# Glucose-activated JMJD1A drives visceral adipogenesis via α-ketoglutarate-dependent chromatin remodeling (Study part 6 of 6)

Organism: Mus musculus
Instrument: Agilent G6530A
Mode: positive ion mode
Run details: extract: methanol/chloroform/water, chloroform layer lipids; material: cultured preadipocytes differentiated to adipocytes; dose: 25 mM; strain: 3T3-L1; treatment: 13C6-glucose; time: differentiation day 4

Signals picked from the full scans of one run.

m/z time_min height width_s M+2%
370.353 17.39 9.8e2 23 -
396.352 17.39 4.8e2 90 -
373.259 17.39 3.8e2 19 -
822.771 17.40 4.5e2 4 -
130.091 17.40 3.0e2 3 -
549.521 17.40 3.0e2 5 -
133.090 17.40 2.6e2 8 -
241.173 17.41 3.0e2 13 -
155.110 17.41 2.8e2 27 -
114.109 17.42 5.5e2 40 -
269.212 17.42 4.6e2 29 -
850.784 17.42 3.8e2 30 -
282.277 17.42 3.5e2 11 -
448.285 17.42 3.0e2 31 -
163.133 17.43 3.3e2 21 -
226.196 17.43 3.3e2 17 -
280.160 17.44 4.8e2 6 -
347.245 17.44 2.6e2 21 -
367.373 17.45 2.8e2 17 -
101.066 17.45 2.8e2 18 -
435.321 17.47 2.9e2 44 -
101.107 17.48 4.6e2 13 -
111.117 17.48 3.7e2 11 -
253.190 17.48 3.3e2 8 -
472.433 17.48 3.1e2 25 -
222.109 17.48 2.5e2 4 -
253.185 17.49 2.6e2 11 -
267.187 17.50 2.9e2 13 -
129.056 17.50 2.7e2 15 -
932.850 17.51 2.6e2 14 -
472.429 17.52 2.5e2 4 -
415.306 17.53 2.8e2 14 -
203.119 17.53 2.6e2 5 -
128.106 17.54 2.7e2 11 -
114.091 17.54 2.5e2 8 -
248.164 17.55 4.2e2 45 -
347.241 17.55 2.6e2 5 -
237.183 17.56 3.4e2 10 -
255.232 17.56 3.4e2 7 -
241.210 17.58 3.2e2 5 -
